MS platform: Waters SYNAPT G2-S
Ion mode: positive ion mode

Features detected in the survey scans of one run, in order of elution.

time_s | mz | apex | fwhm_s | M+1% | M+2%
365 | 423.198 | 2.0e2 | 16 | - | -
366 | 376.354 | 1.8e2 | 9 | - | -
366 | 230.156 | 1.7e2 | 8 | - | -
366 | 189.113 | 1.7e2 | 12 | - | -
366 | 315.082 | 1.7e2 | 11 | - | -
366 | 260.207 | 1.3e2 | 27 | - | -
367 | 710.192 | 1.9e2 | 7 | - | -
367 | 355.067 | 1.6e2 | 8 | - | -
367 | 663.447 | 1.4e2 | 12 | - | -
368 | 487.504 | 3.5e2 | 18 | - | -
368 | 128.081 | 3.5e2 | 4 | - | -
368 | 374.343 | 2.2e2 | 4 | - | -
368 | 724.330 | 1.4e2 | 12 | - | -
369 | 194.117 | 4.5e2 | 11 | - | -
369 | 611.180 | 2.0e2 | 40 | - | -
369 | 375.212 | 2.0e2 | 17 | - | -
369 | 144.927 | 1.3e2 | 25 | - | -
370 | 294.173 | 2.1e2 | 22 | - | -
370 | 610.187 | 2.0e2 | 10 | - | -
371 | 212.238 | 4.5e2 | 11 | - | -
371 | 253.154 | 4.3e2 | 7 | - | -
371 | 255.132 | 3.8e2 | 4 | - | -
371 | 210.113 | 3.2e2 | 8 | - | -
371 | 362.371 | 2.4e2 | 9 | - | -
371 | 413.268 | 1.8e2 | 14 | - | -
373 | 236.149 | 4.0e2 | 27 | - | -
373 | 149.023 | 2.2e2 | 20 | - | -
373 | 127.038 | 1.8e2 | 5 | - | -
374 | 834.227 | 3.5e2 | 23 | 41 | -
374 | 315.085 | 2.5e2 | 13 | - | -
374 | 711.210 | 2.4e2 | 50 | - | -
374 | 181.169 | 1.8e2 | 12 | - | -
374 | 693.182 | 1.8e2 | 8 | - | -
374 | 446.134 | 1.7e2 | 29 | - | -
374 | 346.345 | 1.6e2 | 25 | - | -
374 | 399.245 | 1.5e2 | 18 | - | -
375 | 359.237 | 2.3e2 | 5 | - | -
375 | 281.048 | 1.4e2 | 17 | - | -
376 | 799.237 | 1.7e2 | 11 | - | -
376 | 182.080 | 1.5e2 | 23 | - | -
376 | 199.178 | 1.4e2 | 10 | - | -
377 | 217.104 | 4.6e2 | 5 | - | -
377 | 348.327 | 3.3e2 | 19 | - | -
377 | 168.047 | 1.4e2 | 13 | - | -
379 | 686.189 | 2.9e2 | 9 | - | -
379 | 339.226 | 1.7e2 | 27 | - | -
380 | 247.167 | 2.5e2 | 15 | - | -
380 | 836.236 | 1.9e2 | 39 | - | -
381 | 280.096 | 2.4e2 | 39 | - | -
381 | 271.166 | 1.8e2 | 13 | - | -
381 | 638.299 | 1.6e2 | 23 | - | -
381 | 273.165 | 1.5e2 | 7 | - | -
381 | 112.895 | 1.4e2 | 15 | - | -
382 | 162.112 | 2.5e2 | 4 | - | -
382 | 149.027 | 1.8e2 | 15 | - | -
383 | 346.308 | 1.8e2 | 26 | - | -
383 | 230.247 | 1.7e2 | 8 | - | -
384 | 226.180 | 2.3e2 | 52 | - | -
386 | 429.237 | 2.4e2 | 17 | - | -
386 | 359.122 | 2.4e2 | 13 | - | -
386 | 799.246 | 2.3e2 | 9 | - | -
386 | 144.927 | 1.5e2 | 10 | - | -
387 | 268.298 | 3.2e2 | 20 | - | -
387 | 710.211 | 3.2e2 | 16 | - | -
387 | 183.193 | 1.4e2 | 14 | - | -
389 | 835.235 | 2.9e2 | 30 | - | -
389 | 209.154 | 2.3e2 | 4 | - | -
389 | 196.877 | 1.9e2 | 49 | - | -
389 | 762.204 | 1.6e2 | 17 | - | -
389 | 459.193 | 1.6e2 | 12 | - | -
389 | 694.183 | 1.4e2 | 20 | - | -
389 | 330.204 | 1.3e2 | 8 | - | -
390 | 275.104 | 2.8e2 | 14 | - | -
390 | 385.146 | 2.1e2 | 7 | - | -
390 | 731.131 | 1.4e2 | 18 | - | -
391 | 247.167 | 3.1e2 | 16 | - | -
391 | 176.875 | 2.2e2 | 39 | - | -
391 | 835.247 | 2.2e2 | 11 | 65 | -
391 | 346.310 | 1.7e2 | 12 | - | -
391 | 152.071 | 1.4e2 | 9 | - | -
391 | 801.246 | 1.4e2 | 7 | - | -
391 | 175.130 | 1.3e2 | 10 | - | -
392 | 686.197 | 4.7e2 | 26 | - | -
392 | 170.129 | 3.9e2 | 10 | - | -
392 | 688.190 | 1.8e2 | 6 | - | -
392 | 401.217 | 1.3e2 | 10 | - | -
393 | 267.134 | 3.6e2 | 14 | - | -
393 | 160.902 | 2.7e2 | 11 | - | -
393 | 551.627 | 1.8e2 | 23 | - | -
393 | 209.170 | 1.6e2 | 9 | - | -
393 | 138.091 | 1.5e2 | 8 | - | -
394 | 335.339 | 1.8e2 | 29 | - | -
395 | 685.194 | 3.8e2 | 8 | - | -
395 | 273.167 | 1.6e2 | 13 | - | -
395 | 203.146 | 1.4e2 | 9 | - | -
396 | 687.197 | 2.7e2 | 24 | - | -
396 | 103.075 | 2.6e2 | 13 | - | -
396 | 413.264 | 1.9e2 | 43 | - | -
396 | 182.082 | 1.9e2 | 7 | - | -
396 | 125.107 | 1.8e2 | 30 | - | -
396 | 350.100 | 1.6e2 | 8 | - | -
396 | 753.235 | 1.4e2 | 10 | - | -
397 | 762.217 | 2.1e2 | 9 | - | -
397 | 308.186 | 1.8e2 | 14 | - | -
398 | 194.154 | 3.1e2 | 44 | - | -
398 | 760.203 | 1.8e2 | 12 | - | -
398 | 281.089 | 1.5e2 | 13 | - | -
399 | 611.183 | 3.0e2 | 42 | - | -
399 | 175.133 | 1.9e2 | 44 | - | -
399 | 294.171 | 1.8e2 | 33 | - | -
399 | 487.509 | 1.6e2 | 10 | - | -
399 | 199.180 | 1.6e2 | 17 | - | -
400 | 129.138 | 2.6e2 | 13 | - | -
400 | 711.204 | 2.3e2 | 12 | - | -
400 | 388.392 | 2.1e2 | 13 | - | -
400 | 312.193 | 1.6e2 | 8 | - | -
400 | 112.895 | 1.6e2 | 8 | - | -
401 | 199.192 | 3.6e2 | 7 | - | -
401 | 354.283 | 3.5e2 | 71 | - | -
401 | 125.071 | 1.9e2 | 11 | - | -
401 | 402.096 | 1.8e2 | 9 | - | -
401 | 423.199 | 1.4e2 | 9 | - | -
402 | 761.218 | 4.6e2 | 11 | - | -
402 | 506.274 | 1.4e2 | 54 | - | -
403 | 230.139 | 4.3e2 | 25 | - | -
403 | 610.180 | 4.0e2 | 14 | - | -
403 | 181.169 | 1.5e2 | 14 | - | -
403 | 335.342 | 1.4e2 | 6 | - | -
405 | 138.054 | 4.3e2 | 76 | - | -
405 | 199.188 | 1.9e2 | 9 | - | -
407 | 189.110 | 1.7e2 | 13 | - | -
408 | 752.233 | 3.6e2 | 19 | - | -
408 | 227.110 | 2.3e2 | 25 | - | -
408 | 281.149 | 2.1e2 | 7 | - | -
408 | 281.050 | 1.9e2 | 22 | - | -
408 | 271.168 | 1.8e2 | 12 | - | -
408 | 311.160 | 1.4e2 | 11 | - | -
408 | 614.483 | 1.3e2 | 33 | - | -
408 | 182.081 | 1.3e2 | 11 | - | -
408 | 233.197 | 1.3e2 | 13 | - | -
409 | 283.169 | 1.7e2 | 9 | - | -
409 | 242.282 | 1.6e2 | 10 | - | -
410 | 111.091 | 4.4e2 | 38 | - | -
410 | 258.109 | 4.0e2 | 4 | - | -
410 | 139.123 | 2.0e2 | 35 | - | -
410 | 300.325 | 1.6e2 | 7 | - | -
411 | 258.279 | 2.3e2 | 20 | - | -
411 | 687.196 | 2.3e2 | 25 | - | -
412 | 459.478 | 2.1e2 | 11 | - | -
412 | 180.904 | 1.6e2 | 18 | - | -
412 | 125.088 | 1.6e2 | 6 | - | -
413 | 129.101 | 3.4e2 | 8 | - | -
413 | 213.240 | 1.6e2 | 10 | - | -
413 | 392.246 | 1.5e2 | 9 | - | -
414 | 189.122 | 3.9e2 | 4 | - | -
414 | 199.192 | 3.2e2 | 13 | - | -
414 | 751.219 | 2.8e2 | 7 | - | -
414 | 207.123 | 2.6e2 | 8 | - | -
414 | 638.298 | 1.8e2 | 16 | - | -
414 | 799.245 | 1.8e2 | 24 | - | -
414 | 188.176 | 1.7e2 | 40 | - | -
414 | 234.181 | 1.4e2 | 14 | - | -
415 | 446.136 | 2.3e2 | 20 | - | -
415 | 570.454 | 2.0e2 | 6 | - | -
415 | 203.148 | 1.4e2 | 10 | - | -
416 | 515.532 | 4.4e2 | 9 | - | -
416 | 315.080 | 3.0e2 | 11 | - | -
416 | 612.178 | 1.7e2 | 20 | - | -
416 | 724.334 | 1.5e2 | 5 | - | -
418 | 212.236 | 4.2e2 | 20 | - | -
418 | 194.117 | 3.3e2 | 32 | - | -
418 | 187.125 | 2.7e2 | 7 | - | -
418 | 762.215 | 2.6e2 | 13 | - | -
418 | 290.206 | 1.4e2 | 13 | - | -
419 | 751.239 | 3.2e2 | 11 | - | -
419 | 247.166 | 2.5e2 | 26 | - | -
419 | 346.307 | 2.1e2 | 32 | - | -
420 | 170.094 | 2.5e2 | 6 | - | -
420 | 181.170 | 1.4e2 | 17 | - | -
421 | 446.130 | 3.2e2 | 11 | - | -
421 | 210.112 | 2.1e2 | 24 | - | -
421 | 150.112 | 1.6e2 | 16 | - | -
422 | 834.244 | 3.5e2 | 9 | 54 | -
422 | 226.180 | 2.2e2 | 18 | - | -
422 | 256.117 | 1.5e2 | 20 | - | -
423 | 133.063 | 3.9e2 | 11 | - | -
423 | 752.239 | 2.3e2 | 13 | 66 | -
423 | 710.191 | 1.8e2 | 19 | - | -
423 | 319.126 | 1.8e2 | 15 | - | -
424 | 761.207 | 2.8e2 | 15 | - | -
424 | 280.096 | 2.2e2 | 15 | - | -
424 | 199.179 | 1.8e2 | 13 | - | -
424 | 659.230 | 1.8e2 | 13 | - | -
424 | 275.207 | 1.4e2 | 10 | - | -
425 | 170.080 | 3.2e2 | 33 | - | -
425 | 376.354 | 2.2e2 | 10 | - | -
425 | 189.114 | 1.6e2 | 26 | - | -
425 | 129.103 | 1.4e2 | 11 | - | -
425 | 242.281 | 1.4e2 | 6 | - | -
426 | 199.180 | 2.6e2 | 11 | - | -
427 | 760.226 | 3.8e2 | 13 | - | -
427 | 335.339 | 2.5e2 | 9 | - | -
427 | 399.252 | 1.5e2 | 6 | - | -
428 | 130.086 | 4.1e2 | 5 | - | -
428 | 172.097 | 2.8e2 | 8 | - | -
430 | 258.279 | 2.0e2 | 15 | - | -
430 | 213.113 | 1.7e2 | 61 | - | -
431 | 194.154 | 2.6e2 | 11 | - | -
431 | 711.208 | 2.3e2 | 16 | - | -
431 | 179.118 | 1.4e2 | 6 | - | -
431 | 225.121 | 1.4e2 | 10 | - | -
432 | 359.124 | 4.1e2 | 10 | - | -
432 | 402.094 | 3.2e2 | 6 | - | -
432 | 430.162 | 3.0e2 | 9 | - | -
432 | 283.168 | 2.7e2 | 7 | - | -
432 | 309.163 | 2.1e2 | 20 | - | -
432 | 281.089 | 2.0e2 | 5 | - | -
432 | 471.183 | 1.5e2 | 11 | - | -
432 | 810.371 | 1.4e2 | 31 | - | -
432 | 210.114 | 1.3e2 | 4 | - | -
433 | 401.121 | 4.0e2 | 6 | - | -
433 | 402.099 | 3.8e2 | 8 | - | -
433 | 385.144 | 3.1e2 | 6 | - | -
433 | 752.232 | 2.4e2 | 18 | - | -
433 | 209.153 | 2.2e2 | 17 | - | -
433 | 761.226 | 2.2e2 | 21 | - | -
433 | 573.195 | 2.1e2 | 6 | - | -
433 | 377.097 | 1.6e2 | 8 | - | -
433 | 265.115 | 1.6e2 | 12 | - | -
433 | 186.074 | 1.6e2 | 6 | - | -
434 | 299.149 | 4.0e2 | 16 | - | -
434 | 241.271 | 2.3e2 | 46 | - | -
434 | 240.229 | 1.3e2 | 10 | - | -
435 | 610.183 | 3.5e2 | 24 | - | -
435 | 761.217 | 3.5e2 | 13 | - | -
435 | 255.132 | 1.6e2 | 10 | - | -
435 | 376.357 | 1.3e2 | 19 | - | -
436 | 294.171 | 2.1e2 | 11 | - | -
436 | 309.168 | 1.7e2 | 7 | - | -
436 | 233.076 | 1.4e2 | 12 | - | -
437 | 612.185 | 1.9e2 | 7 | - | -
437 | 375.215 | 1.6e2 | 16 | - | -
438 | 512.413 | 1.6e2 | 10 | - | -
439 | 487.509 | 1.7e2 | 8 | - | -
439 | 611.177 | 1.6e2 | 13 | - | -
439 | 281.050 | 1.4e2 | 24 | - | -
440 | 835.231 | 3.0e2 | 11 | - | -
442 | 832.244 | 4.8e2 | 7 | - | -
442 | 181.108 | 1.4e2 | 6 | - | -
443 | 174.089 | 1.7e2 | 12 | - | -
443 | 506.275 | 1.7e2 | 26 | - | -
443 | 762.208 | 1.6e2 | 11 | - | -
443 | 231.124 | 1.5e2 | 6 | - | -
443 | 210.111 | 1.4e2 | 17 | - | -
443 | 526.431 | 1.3e2 | 8 | - | -
445 | 834.229 | 2.6e2 | 8 | - | -
445 | 402.096 | 2.0e2 | 7 | - | -
446 | 638.305 | 2.3e2 | 14 | - | -
446 | 226.178 | 2.2e2 | 6 | - | -
446 | 834.249 | 1.4e2 | 5 | - | -
447 | 176.875 | 1.7e2 | 16 | - | -
449 | 612.176 | 1.7e2 | 9 | - | -
450 | 212.238 | 4.0e2 | 27 | - | -
451 | 258.278 | 2.1e2 | 19 | - | -
452 | 687.201 | 3.2e2 | 16 | - | -
452 | 688.195 | 1.8e2 | 7 | - | -
454 | 194.116 | 4.7e2 | 12 | - | -
454 | 487.154 | 2.9e2 | 8 | - | -
454 | 693.181 | 1.9e2 | 19 | - | -
454 | 228.090 | 1.4e2 | 14 | - | -
455 | 359.124 | 2.9e2 | 10 | 29 | -
455 | 255.133 | 2.3e2 | 41 | - | -
455 | 212.091 | 1.5e2 | 8 | - | -
455 | 180.903 | 1.3e2 | 12 | - | -
456 | 515.533 | 4.1e2 | 15 | - | -
456 | 402.097 | 2.6e2 | 11 | - | -
456 | 230.248 | 2.6e2 | 11 | - | -
456 | 231.065 | 1.9e2 | 18 | - | -
456 | 210.110 | 1.9e2 | 12 | - | -
456 | 181.169 | 1.5e2 | 38 | - | -
456 | 413.265 | 1.4e2 | 11 | - | -
457 | 446.137 | 2.6e2 | 9 | - | -
457 | 170.092 | 2.5e2 | 17 | - | -
457 | 256.117 | 2.1e2 | 21 | - | -
457 | 430.160 | 2.0e2 | 11 | - | -
457 | 209.171 | 1.5e2 | 10 | - | -
458 | 173.079 | 1.8e2 | 19 | - | -
459 | 446.132 | 4.7e2 | 12 | - | -
459 | 230.138 | 3.9e2 | 12 | - | -
459 | 213.073 | 2.8e2 | 6 | - | -
459 | 275.105 | 2.2e2 | 33 | - | -
459 | 125.071 | 1.4e2 | 32 | - | -
460 | 212.236 | 4.6e2 | 21 | - | -
460 | 194.154 | 3.1e2 | 7 | - | -
460 | 248.112 | 3.1e2 | 8 | - | -
460 | 226.181 | 2.6e2 | 26 | - | -
460 | 573.194 | 1.8e2 | 20 | - | -
460 | 210.112 | 1.7e2 | 16 | - | -
460 | 150.112 | 1.5e2 | 18 | - | -
460 | 283.130 | 1.4e2 | 12 | - | -
461 | 129.139 | 2.3e2 | 12 | - | -
461 | 136.062 | 1.6e2 | 36 | - | -
462 | 129.101 | 3.0e2 | 11 | - | -
462 | 267.133 | 1.7e2 | 13 | - | -
463 | 459.478 | 2.5e2 | 6 | - | -
463 | 388.393 | 2.3e2 | 18 | - | -
463 | 189.113 | 1.4e2 | 8 | - | -
463 | 320.292 | 1.4e2 | 9 | - | -
463 | 286.139 | 1.4e2 | 10 | - | -
464 | 182.190 | 4.3e2 | 26 | - | -
464 | 359.240 | 2.1e2 | 17 | - | -
464 | 423.196 | 2.0e2 | 5 | - | -
465 | 196.877 | 2.2e2 | 26 | - | -
465 | 258.276 | 1.8e2 | 14 | - | -
465 | 429.238 | 1.8e2 | 19 | - | -
465 | 288.089 | 1.5e2 | 8 | - | -
465 | 471.178 | 1.4e2 | 11 | - | -
466 | 149.023 | 2.7e2 | 10 | - | -
466 | 326.377 | 2.3e2 | 18 | - | -
466 | 199.191 | 1.6e2 | 22 | - | -
467 | 189.159 | 1.5e2 | 12 | - | -
467 | 138.091 | 1.5e2 | 8 | - | -
467 | 376.354 | 1.4e2 | 7 | - | -
468 | 182.187 | 2.2e2 | 17 | - | -
468 | 402.097 | 1.6e2 | 26 | - | -
470 | 487.502 | 2.2e2 | 30 | - | -
470 | 175.132 | 2.2e2 | 6 | - | -
470 | 247.166 | 1.5e2 | 16 | - | -
470 | 381.149 | 1.3e2 | 6 | - | -
471 | 180.903 | 2.1e2 | 18 | - | -
471 | 392.243 | 1.4e2 | 14 | - | -
472 | 230.140 | 3.7e2 | 9 | - | -
473 | 761.208 | 2.0e2 | 17 | - | -
473 | 170.095 | 1.4e2 | 8 | - | -
474 | 271.166 | 1.6e2 | 8 | - | -
474 | 242.285 | 1.6e2 | 21 | - | -
474 | 209.173 | 1.4e2 | 9 | - | -
475 | 258.279 | 2.2e2 | 11 | - | -
475 | 638.293 | 1.7e2 | 17 | - | -
475 | 487.155 | 1.6e2 | 8 | - | -
475 | 319.129 | 1.3e2 | 8 | - | -
476 | 212.091 | 1.6e2 | 30 | - | -
476 | 686.211 | 1.6e2 | 7 | - | -
477 | 833.245 | 4.2e2 | 7 | - | -
477 | 160.901 | 2.4e2 | 4 | - | -
477 | 710.195 | 2.2e2 | 11 | - | -
477 | 170.079 | 2.1e2 | 10 | - | -
477 | 168.047 | 1.6e2 | 14 | - | -
478 | 752.234 | 2.7e2 | 14 | - | -
478 | 835.237 | 2.6e2 | 38 | - | -
478 | 212.852 | 1.8e2 | 7 | - | -
478 | 253.156 | 1.4e2 | 13 | - | -
479 | 688.200 | 1.4e2 | 8 | - | -
480 | 346.310 | 2.3e2 | 17 | - | -
480 | 836.228 | 1.5e2 | 12 | - | -
481 | 194.117 | 3.7e2 | 24 | - | -
481 | 173.078 | 2.4e2 | 15 | - | -
482 | 354.284 | 4.0e2 | 12 | - | -
482 | 139.124 | 2.2e2 | 15 | - | -
482 | 375.103 | 1.9e2 | 9 | - | -
482 | 125.106 | 1.4e2 | 13 | - | -
483 | 348.325 | 3.6e2 | 5 | - | -
483 | 196.878 | 1.8e2 | 14 | - | -
483 | 354.288 | 1.6e2 | 13 | - | -
484 | 130.088 | 1.9e2 | 5 | - | -
484 | 487.507 | 1.5e2 | 14 | - | -
486 | 359.122 | 2.6e2 | 50 | - | -
486 | 280.094 | 1.8e2 | 10 | - | -
486 | 429.240 | 1.5e2 | 24 | - | -
487 | 610.182 | 4.0e2 | 11 | 50 | -
487 | 335.339 | 1.8e2 | 18 | - | -
487 | 688.194 | 1.8e2 | 5 | - | -
487 | 212.850 | 1.4e2 | 6 | - | -
488 | 833.246 | 3.8e2 | 8 | - | -
488 | 315.084 | 3.1e2 | 8 | - | -
488 | 687.186 | 1.3e2 | 10 | - | -
489 | 326.375 | 2.6e2 | 21 | - | -
489 | 638.302 | 1.8e2 | 4 | - | -
489 | 311.161 | 1.6e2 | 20 | - | -
490 | 761.207 | 2.1e2 | 10 | 75 | -
490 | 203.148 | 1.6e2 | 9 | - | -
490 | 536.167 | 1.6e2 | 6 | - | -
490 | 810.372 | 1.5e2 | 22 | - | -
490 | 573.192 | 1.3e2 | 14 | - | -
491 | 710.198 | 3.4e2 | 6 | 38 | -
491 | 836.235 | 1.7e2 | 5 | - | -
491 | 112.112 | 1.5e2 | 15 | - | -
492 | 268.298 | 2.6e2 | 25 | - | -
492 | 752.232 | 2.2e2 | 16 | - | -
492 | 124.024 | 1.9e2 | 25 | - | -
492 | 150.113 | 1.6e2 | 27 | - | -
493 | 487.507 | 2.4e2 | 5 | - | -
493 | 247.165 | 2.1e2 | 21 | - | -
494 | 194.116 | 3.1e2 | 23 | - | -
494 | 724.336 | 1.7e2 | 27 | - | -
495 | 761.219 | 3.7e2 | 24 | - | -
495 | 550.626 | 2.1e2 | 13 | - | -
495 | 401.117 | 1.7e2 | 15 | - | -
496 | 710.201 | 3.5e2 | 23 | - | -
496 | 125.107 | 1.5e2 | 16 | - | -
